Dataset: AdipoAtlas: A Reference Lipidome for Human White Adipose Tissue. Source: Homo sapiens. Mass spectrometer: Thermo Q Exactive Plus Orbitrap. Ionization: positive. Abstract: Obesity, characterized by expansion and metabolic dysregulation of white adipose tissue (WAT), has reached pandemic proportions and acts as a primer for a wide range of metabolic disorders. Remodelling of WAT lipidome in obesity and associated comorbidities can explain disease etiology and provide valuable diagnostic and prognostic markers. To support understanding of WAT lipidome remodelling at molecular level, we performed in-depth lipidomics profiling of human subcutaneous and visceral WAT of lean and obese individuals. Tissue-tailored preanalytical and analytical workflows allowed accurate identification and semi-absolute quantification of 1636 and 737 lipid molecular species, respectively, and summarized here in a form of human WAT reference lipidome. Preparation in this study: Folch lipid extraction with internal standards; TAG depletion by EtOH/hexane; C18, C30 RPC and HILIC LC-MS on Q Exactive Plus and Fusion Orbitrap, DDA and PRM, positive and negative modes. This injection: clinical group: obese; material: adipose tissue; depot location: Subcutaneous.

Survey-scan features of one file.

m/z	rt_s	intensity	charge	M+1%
217.089	26	1.6e6	1	6
149.023	26	1.0e6	-	-
212.079	26	5.7e5	-	-
214.085	26	2.1e6	-	-
101.097	26	1.5e6	-	-
101.024	26	9.9e5	-	-
113.060	26	8.7e5	-	-
113.024	26	5.3e5	-	-
225.060	27	4.4e6	-	-
143.107	27	9.4e5	-	-
127.112	27	6.9e5	-	-
371.101	27	5.5e5	-	-
145.122	27	4.9e5	-	-
297.082	27	4.5e6	-	-
214.095	27	1.7e6	-	-
115.076	27	8.1e5	-	-
214.085	28	2.0e6	-	-
160.023	28	2.0e6	-	-
170.027	28	1.5e6	-	-
109.029	28	1.1e6	-	-
149.023	28	9.5e5	-	-
121.065	28	8.7e5	-	-
208.043	28	6.7e5	-	-
214.096	30	8.7e5	-	-
111.092	30	5.6e6	1	6
100.076	30	4.4e6	-	-
259.148	30	2.4e6	1	13
102.128	30	2.0e6	-	-
115.123	30	8.2e5	-	-
113.108	30	7.9e5	-	-
143.154	30	4.9e5	-	-
125.986	32	1.4e6	-	-
101.080	32	4.8e5	-	-
102.092	32	3.0e6	1	7
118.065	33	2.3e6	-	-
102.092	37	2.7e6	-	-
210.058	37	1.3e6	1	12
103.956	38	1.2e6	-	-
141.000	43	2.9e6	-	-
103.956	43	1.2e6	-	-
164.921	43	4.8e5	-	-
146.980	44	4.2e6	1	5
118.065	44	2.0e6	1	11
121.966	44	7.0e5	-	-
214.084	44	7.3e5	-	-
141.000	45	2.4e6	-	-
118.065	47	2.0e6	-	-
141.000	47	2.5e6	-	-
146.980	48	4.3e6	-	-
114.092	48	7.7e5	-	-
220.935	48	5.7e5	-	-
167.013	48	1.1e6	-	-
118.065	49	2.1e6	-	-
101.080	50	5.9e5	-	-
125.986	51	1.6e6	-	-
146.980	51	4.1e6	-	-
214.095	52	6.5e5	-	-
214.085	52	4.7e5	-	-
214.084	52	6.9e5	-	-
288.922	53	7.5e5	-	-
158.964	55	3.9e6	-	-
300.202	57	4.1e6	-	-
481.783	57	5.5e5	-	-
236.072	57	3.2e6	-	-
483.969	57	1.7e6	-	-
454.284	57	1.4e6	3	68
563.347	57	1.1e6	-	-
226.945	57	6.7e5	-	-
439.943	57	6.6e5	-	-
203.053	57	6.6e5	-	-
206.894	57	5.5e5	-	-
144.063	57	5.3e5	-	-
448.609	57	5.1e5	-	-
364.225	57	4.9e5	-	-
485.781	57	4.8e5	-	-
628.383	58	5.0e6	2	66
518.318	58	4.7e6	-	-
672.409	58	3.2e6	2	62
498.310	58	2.3e6	3	72
284.910	58	1.6e6	-	-
302.196	58	1.4e6	-	-
185.065	58	1.4e6	-	-
547.320	58	1.4e6	2	47
585.360	58	1.3e6	2	60
569.333	58	1.2e6	2	59
107.967	58	1.1e6	-	-
652.874	58	1.1e6	2	64
470.611	58	1.1e6	3	67
423.275	58	1.0e6	-	-
542.671	58	8.6e5	-	-
410.856	58	8.0e5	-	-
469.628	58	8.0e5	-	-
150.113	58	7.6e5	-	-
529.313	58	7.3e5	-	-
315.204	58	6.7e5	-	-
323.181	58	6.7e5	-	-
379.917	58	6.6e5	-	-
342.869	58	6.3e5	-	-
192.160	58	6.2e5	-	-
454.756	58	6.1e5	-	-
557.012	58	6.0e5	3	100
553.830	58	5.8e5	-	-
478.844	58	5.4e5	-	-
286.907	58	5.0e5	-	-
571.687	58	4.9e5	-	-
420.885	58	4.7e6	-	-
488.873	58	3.2e6	-	-
556.860	58	2.1e6	-	-
527.661	58	1.9e6	3	61
422.882	58	1.8e6	-	-
354.895	58	1.6e6	-	-
624.848	58	1.6e6	-	-
608.848	58	1.4e6	2	78
630.861	58	1.4e6	2	67
564.821	58	1.4e6	2	55
542.808	58	1.4e6	2	55
455.936	58	1.2e6	3	53
591.346	58	1.1e6	2	68
716.435	58	1.1e6	2	77
357.698	58	1.1e6	2	43
760.822	58	1.1e6	-	-
838.838	58	1.0e6	-	-
476.769	58	9.7e5	2	48
437.254	58	8.9e5	-	-
490.870	58	8.9e5	-	-
447.904	58	8.3e5	-	-
441.260	58	7.9e5	-	-
635.372	58	7.8e5	2	58
509.312	58	7.7e5	-	-
828.809	58	6.1e5	-	-
454.953	58	6.0e5	-	-
451.215	58	5.6e5	-	-
421.752	58	5.5e5	-	-
370.736	58	5.4e5	-	-
400.250	58	5.1e5	-	-
172.095	58	4.9e5	-	-
562.344	59	5.5e6	2	55
606.370	59	5.4e6	2	68
352.898	59	4.8e6	-	-
650.396	59	4.3e6	2	65
496.304	59	3.8e6	2	45
634.876	59	3.8e6	1	12
246.206	59	3.5e6	1	13
702.863	59	2.8e6	-	-
474.291	59	2.7e6	2	56
317.143	59	2.5e6	-	-
483.635	59	2.5e6	1	15
319.136	59	2.4e6	-	-
468.960	59	2.4e6	3	66
586.834	59	2.0e6	2	58
694.422	59	1.9e6	2	80
361.169	59	1.9e6	-	-
243.942	59	1.9e6	-	-
132.077	59	1.7e6	-	-
346.707	59	1.7e6	2	32
134.118	59	1.7e6	-	-
204.123	59	1.6e6	-	-
512.986	59	1.5e6	3	99
408.252	59	1.4e6	2	53
164.128	59	1.4e6	-	-
503.294	59	1.3e6	2	50
520.795	59	1.3e6	2	41
525.307	59	1.3e6	2	51
405.196	59	1.3e6	-	-
477.231	59	1.3e6	-	-
401.724	59	1.2e6	2	29
437.236	59	1.2e6	-	-
481.281	59	1.2e6	-	-
692.835	59	1.1e6	-	-
433.205	59	1.1e6	-	-
485.287	59	1.0e6	3	66
407.189	59	9.6e5	-	-
300.701	59	8.9e5	-	-
423.737	59	8.8e5	-	-
106.087	59	8.6e5	-	-
578.339	59	8.3e5	-	-
674.887	59	8.2e5	-	-
144.102	59	7.8e5	-	-
439.609	59	7.7e5	-	-
140.068	59	7.5e5	-	-
449.222	59	7.0e5	-	-
738.449	59	6.8e5	-	-
558.857	59	6.6e5	-	-
311.929	59	6.5e5	-	-
509.804	59	6.2e5	-	-
359.713	59	6.1e5	-	-
657.386	59	6.0e5	-	-
515.892	59	5.8e5	-	-
455.259	59	5.7e5	-	-
445.750	59	5.7e5	-	-
393.228	59	5.7e5	-	-
546.831	59	5.4e5	-	-
567.299	59	4.9e5	-	-
540.331	59	5.4e6	2	60
399.246	59	5.3e6	2	34
305.157	59	5.0e6	1	14
604.354	59	4.9e6	1	31
516.302	59	4.9e6	1	22
560.328	59	4.8e6	1	27
377.233	59	4.7e6	2	39
